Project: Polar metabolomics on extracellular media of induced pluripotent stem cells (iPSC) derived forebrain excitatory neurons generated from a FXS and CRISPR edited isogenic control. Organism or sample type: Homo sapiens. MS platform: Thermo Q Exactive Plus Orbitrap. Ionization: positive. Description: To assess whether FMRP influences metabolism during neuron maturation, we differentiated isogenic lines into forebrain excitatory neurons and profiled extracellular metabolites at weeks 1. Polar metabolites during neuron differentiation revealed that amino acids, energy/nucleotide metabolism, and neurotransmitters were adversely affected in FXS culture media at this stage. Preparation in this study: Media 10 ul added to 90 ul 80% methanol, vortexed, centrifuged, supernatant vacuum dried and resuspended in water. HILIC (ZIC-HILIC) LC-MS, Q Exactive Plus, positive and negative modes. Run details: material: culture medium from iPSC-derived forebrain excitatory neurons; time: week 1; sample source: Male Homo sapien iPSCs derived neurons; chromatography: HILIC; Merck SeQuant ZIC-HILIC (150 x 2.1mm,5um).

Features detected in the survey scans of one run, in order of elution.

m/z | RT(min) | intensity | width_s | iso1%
74.118 | 14.57 | 1.5e4 | 9 | -
87.045 | 14.59 | 2.4e4 | 64 | -
121.076 | 14.59 | 2.0e4 | 13 | -
182.085 | 14.62 | 3.5e4 | 84 | -
135.077 | 14.62 | 2.8e4 | 39 | -
165.071 | 14.62 | 1.9e4 | 13 | -
138.103 | 14.62 | 1.9e4 | 7 | -
98.985 | 14.64 | 2.0e4 | 13 | -
212.105 | 14.67 | 4.6e4 | 20 | -
200.128 | 14.67 | 1.8e4 | 15 | -
128.956 | 14.67 | 1.6e4 | 10 | -
172.146 | 14.69 | 4.3e4 | 49 | -
182.118 | 14.69 | 2.5e4 | 12 | -
285.181 | 14.69 | 2.1e4 | 17 | -
182.081 | 14.69 | 2.0e4 | 9 | -
170.154 | 14.69 | 2.0e4 | 9 | -
94.046 | 14.69 | 1.7e4 | 12 | -
198.906 | 14.72 | 3.0e4 | 29 | -
134.071 | 14.72 | 2.9e4 | 42 | -
405.199 | 14.72 | 2.5e4 | 22 | -
285.200 | 14.72 | 2.3e4 | 60 | -
155.107 | 14.72 | 2.1e4 | 10 | -
188.107 | 14.72 | 1.9e4 | 10 | -
149.071 | 14.74 | 2.8e4 | 28 | -
170.925 | 14.74 | 2.6e4 | 9 | -
77.071 | 14.74 | 2.3e4 | 45 | -
213.123 | 14.76 | 2.5e4 | 78 | -
149.082 | 14.76 | 2.5e4 | 10 | -
187.108 | 14.76 | 2.4e4 | 26 | -
173.128 | 14.79 | 2.9e4 | 86 | -
234.918 | 14.79 | 2.8e4 | 45 | -
160.133 | 14.79 | 2.7e4 | 41 | -
168.123 | 14.79 | 2.4e4 | 9 | -
209.165 | 14.79 | 2.0e4 | 17 | -
129.074 | 14.79 | 1.8e4 | 16 | -
106.051 | 14.79 | 1.7e4 | 17 | -
118.082 | 14.81 | 7.1e4 | 29 | -
212.084 | 14.81 | 5.5e4 | 119 | -
195.138 | 14.81 | 2.3e4 | 35 | -
196.170 | 14.81 | 2.2e4 | 32 | -
153.066 | 14.81 | 2.2e4 | 33 | -
106.053 | 14.81 | 2.1e4 | 10 | -
124.004 | 14.84 | 2.3e4 | 13 | -
200.165 | 14.84 | 2.0e4 | 9 | -
183.102 | 14.84 | 1.9e4 | 6 | -
129.070 | 14.84 | 1.9e4 | 28 | -
311.269 | 14.84 | 1.8e4 | 16 | -
198.007 | 14.86 | 3.2e4 | 36 | -
169.097 | 14.86 | 3.1e4 | 97 | -
232.169 | 14.86 | 2.9e4 | 129 | -
140.071 | 14.86 | 2.6e4 | 61 | -
146.137 | 14.86 | 2.1e4 | 12 | -
158.137 | 14.86 | 2.0e4 | 26 | -
228.123 | 14.86 | 1.9e4 | 12 | -
117.960 | 14.86 | 1.8e4 | 10 | -
108.081 | 14.86 | 1.8e4 | 17 | -
70.066 | 14.88 | 3.5e5 | 13 | -
177.127 | 14.88 | 2.8e4 | 25 | -
326.280 | 14.88 | 2.7e4 | 29 | -
194.940 | 14.88 | 2.6e4 | 94 | -
156.150 | 14.88 | 2.3e4 | 30 | -
84.012 | 14.88 | 1.7e4 | 20 | -
124.041 | 14.91 | 1.7e5 | 7 | -
274.057 | 14.91 | 2.9e4 | 35 | -
221.931 | 14.91 | 2.4e4 | 29 | -
220.169 | 14.91 | 2.2e4 | 25 | -
146.154 | 14.91 | 1.9e4 | 10 | -
120.091 | 14.93 | 4.3e4 | 12 | -
107.049 | 14.93 | 2.4e4 | 77 | -
290.034 | 14.93 | 1.9e4 | 13 | -
240.170 | 14.93 | 1.8e4 | 25 | -
140.986 | 14.93 | 1.8e4 | 25 | -
228.196 | 14.93 | 1.7e4 | 15 | -
89.079 | 14.96 | 1.8e5 | 110 | -
238.180 | 14.96 | 2.9e4 | 99 | -
126.103 | 14.96 | 2.8e4 | 67 | -
229.235 | 14.96 | 2.4e4 | 13 | -
137.082 | 14.96 | 2.3e4 | 15 | -
182.118 | 14.96 | 2.1e4 | 15 | -
241.216 | 14.96 | 1.9e4 | 17 | -
119.049 | 14.96 | 1.8e4 | 16 | -
147.068 | 14.98 | 1.8e4 | 12 | -
112.059 | 14.98 | 1.8e4 | 17 | -
105.074 | 15.01 | 2.5e4 | 32 | -
165.071 | 15.03 | 1.7e4 | 13 | -
148.087 | 15.03 | 1.5e4 | 12 | -
227.102 | 15.05 | 2.7e4 | 52 | -
113.060 | 15.05 | 2.4e4 | 26 | -
170.093 | 15.05 | 2.2e4 | 23 | -
119.040 | 15.05 | 1.9e4 | 30 | -
140.971 | 15.05 | 1.8e4 | 12 | -
195.113 | 15.08 | 2.6e4 | 23 | -
83.050 | 15.08 | 2.5e4 | 17 | -
209.154 | 15.08 | 2.4e4 | 16 | -
199.108 | 15.08 | 1.5e4 | 13 | -
118.082 | 15.10 | 6.3e4 | 38 | -
129.074 | 15.10 | 2.3e4 | 20 | -
118.083 | 15.13 | 6.2e4 | 16 | -
212.105 | 15.13 | 4.1e4 | 29 | -
123.092 | 15.13 | 2.6e4 | 51 | -
190.134 | 15.13 | 2.2e4 | 45 | -
113.091 | 15.13 | 2.1e4 | 22 | -
158.093 | 15.13 | 1.8e4 | 7 | -
185.128 | 15.13 | 1.7e4 | 9 | -
70.066 | 15.15 | 3.5e5 | 30 | -
116.075 | 15.15 | 2.1e4 | 10 | -
171.157 | 15.15 | 2.0e4 | 10 | -
159.157 | 15.15 | 1.7e4 | 9 | -
155.107 | 15.17 | 2.6e4 | 28 | -
142.098 | 15.17 | 2.0e4 | 13 | -
179.118 | 15.20 | 2.5e4 | 15 | -
159.076 | 15.20 | 2.4e4 | 77 | -
300.645 | 15.20 | 2.4e4 | 10 | -
95.061 | 15.22 | 4.2e5 | 12 | -
173.992 | 15.22 | 2.4e4 | 10 | -
137.107 | 15.22 | 2.3e4 | 13 | -
291.069 | 15.22 | 2.2e4 | 22 | -
143.011 | 15.22 | 2.1e4 | 19 | -
138.103 | 15.22 | 2.0e4 | 35 | -
213.148 | 15.22 | 2.0e4 | 7 | -
203.184 | 15.25 | 2.6e4 | 33 | -
234.149 | 15.25 | 2.6e4 | 35 | -
243.913 | 15.25 | 2.5e4 | 17 | -
199.042 | 15.25 | 2.1e4 | 9 | -
174.112 | 15.27 | 3.3e4 | 62 | -
165.070 | 15.27 | 2.5e4 | 10 | -
251.070 | 15.27 | 2.3e4 | 16 | -
163.098 | 15.27 | 2.3e4 | 12 | -
222.920 | 15.27 | 2.2e4 | 60 | -
297.960 | 15.27 | 2.2e4 | 15 | -
183.102 | 15.27 | 2.2e4 | 13 | -
79.022 | 15.27 | 2.0e4 | 17 | -
283.165 | 15.30 | 2.9e4 | 33 | -
115.054 | 15.30 | 2.4e4 | 52 | -
84.056 | 15.30 | 2.4e4 | 23 | -
116.962 | 15.30 | 2.3e4 | 30 | -
212.164 | 15.30 | 2.1e4 | 30 | -
203.107 | 15.30 | 2.0e4 | 23 | -
89.073 | 15.30 | 1.8e4 | 22 | -
95.061 | 15.32 | 4.0e5 | 10 | -
94.046 | 15.32 | 2.7e4 | 6 | -
194.129 | 15.32 | 2.2e4 | 10 | -
167.093 | 15.32 | 1.8e4 | 29 | -
98.985 | 15.34 | 2.6e4 | 57 | -
182.118 | 15.34 | 2.3e4 | 19 | -
139.075 | 15.34 | 2.2e4 | 12 | -
113.060 | 15.37 | 2.7e4 | 17 | -
140.971 | 15.37 | 2.6e4 | 12 | -
121.065 | 15.37 | 1.8e4 | 13 | -
326.280 | 15.39 | 2.2e4 | 19 | -
188.107 | 15.39 | 2.0e4 | 9 | -
170.093 | 15.39 | 1.7e4 | 30 | -
227.102 | 15.42 | 2.4e4 | 41 | -
97.065 | 15.42 | 2.3e4 | 22 | -
130.933 | 15.42 | 2.1e4 | 6 | -
316.188 | 15.42 | 1.8e4 | 23 | -
147.076 | 15.44 | 2.1e4 | 16 | -
181.122 | 15.44 | 1.9e4 | 22 | -
175.144 | 15.47 | 2.8e4 | 13 | -
145.985 | 15.47 | 1.9e4 | 9 | -
153.066 | 15.49 | 3.0e4 | 15 | -
178.086 | 15.49 | 2.1e4 | 20 | -
212.105 | 15.51 | 4.6e4 | 51 | -
194.940 | 15.51 | 2.8e4 | 15 | -
77.071 | 15.51 | 2.5e4 | 26 | -
154.097 | 15.51 | 2.4e4 | 48 | -
296.926 | 15.51 | 2.2e4 | 22 | -
297.960 | 15.51 | 2.0e4 | 9 | -
108.081 | 15.51 | 2.0e4 | 26 | -
179.118 | 15.51 | 1.8e4 | 13 | -
126.128 | 15.51 | 1.6e4 | 10 | -
129.074 | 15.56 | 2.0e4 | 13 | -
182.081 | 15.56 | 1.9e4 | 9 | -
95.061 | 15.59 | 4.5e5 | 20 | -
291.068 | 15.59 | 1.7e4 | 10 | -
153.091 | 15.61 | 2.8e4 | 61 | -
180.138 | 15.61 | 2.6e4 | 58 | -
199.170 | 15.61 | 2.0e4 | 16 | -
171.117 | 15.61 | 1.8e4 | 20 | -
162.091 | 15.61 | 1.6e4 | 17 | -
142.098 | 15.63 | 2.1e4 | 7 | -
197.017 | 15.63 | 2.0e4 | 12 | -
167.082 | 15.63 | 1.7e4 | 9 | -
185.128 | 15.66 | 2.6e4 | 33 | -
182.118 | 15.66 | 2.5e4 | 10 | -
106.050 | 15.66 | 2.4e4 | 28 | -
238.144 | 15.66 | 2.3e4 | 22 | -
124.041 | 15.68 | 1.7e5 | 28 | -
160.116 | 15.68 | 2.9e4 | 187 | -
234.149 | 15.68 | 2.8e4 | 23 | -
154.948 | 15.68 | 2.4e4 | 9 | -
243.913 | 15.71 | 2.1e4 | 16 | -
115.054 | 15.73 | 3.2e4 | 23 | -
200.128 | 15.73 | 2.8e4 | 28 | -
183.113 | 15.73 | 2.5e4 | 15 | -
118.069 | 15.73 | 2.3e4 | 55 | -
113.091 | 15.76 | 2.4e4 | 13 | -
155.107 | 15.76 | 2.2e4 | 16 | -
269.247 | 15.76 | 1.9e4 | 23 | -
213.148 | 15.76 | 1.8e4 | 17 | -
